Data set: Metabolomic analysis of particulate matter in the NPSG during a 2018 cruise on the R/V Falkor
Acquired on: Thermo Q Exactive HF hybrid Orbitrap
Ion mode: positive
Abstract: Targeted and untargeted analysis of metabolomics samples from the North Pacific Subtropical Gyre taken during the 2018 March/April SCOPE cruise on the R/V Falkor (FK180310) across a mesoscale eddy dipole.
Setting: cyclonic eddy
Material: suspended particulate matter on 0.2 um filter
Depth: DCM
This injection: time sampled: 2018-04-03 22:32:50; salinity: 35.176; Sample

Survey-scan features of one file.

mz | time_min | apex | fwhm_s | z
144.085 | 6.99 | 4.8e4 | 6 | -
313.045 | 7.00 | 5.2e4 | 5 | -
159.117 | 7.00 | 5.1e4 | 5 | -
127.050 | 7.00 | 4.6e4 | 4 | -
359.207 | 7.00 | 4.3e4 | 8 | -
110.105 | 7.02 | 5.4e4 | 11 | -
382.208 | 7.02 | 5.0e4 | 9 | -
247.167 | 7.02 | 4.9e4 | 17 | -
122.007 | 7.04 | 1.9e5 | 72 | -
140.079 | 7.04 | 4.9e4 | 12 | -
310.311 | 7.04 | 4.7e4 | 8 | -
454.265 | 7.04 | 4.5e4 | 13 | -
140.107 | 7.05 | 5.5e4 | 22 | -
294.952 | 7.05 | 5.5e4 | 21 | -
278.196 | 7.05 | 4.9e4 | 6 | -
381.231 | 7.05 | 4.8e4 | 21 | -
193.086 | 7.05 | 4.1e4 | 9 | -
90.056 | 7.07 | 9.1e4 | 144 | -
120.973 | 7.07 | 7.7e4 | 64 | -
125.130 | 7.07 | 7.2e4 | 17 | -
436.145 | 7.07 | 5.8e4 | 12 | -
327.142 | 7.07 | 4.5e4 | 7 | -
268.155 | 7.07 | 4.2e4 | 17 | -
253.106 | 7.08 | 4.2e4 | 8 | -
181.031 | 7.11 | 1.5e5 | 42 | -
354.052 | 7.11 | 7.9e4 | 96 | -
142.087 | 7.11 | 6.4e4 | 97 | -
272.186 | 7.11 | 5.4e4 | 51 | -
197.009 | 7.11 | 5.4e4 | 21 | -
232.191 | 7.11 | 4.8e4 | 21 | -
466.266 | 7.11 | 4.1e4 | 6 | -
210.063 | 7.13 | 7.7e4 | 17 | -
83.015 | 7.13 | 5.7e4 | 12 | -
297.050 | 7.13 | 5.4e4 | 20 | -
160.133 | 7.17 | 8.2e4 | 19 | -
301.127 | 7.17 | 4.7e4 | 16 | -
142.123 | 7.17 | 4.2e4 | 8 | -
288.144 | 7.19 | 4.3e4 | 7 | -
118.123 | 7.19 | 4.2e4 | 8 | -
214.108 | 7.22 | 7.5e4 | 130 | -
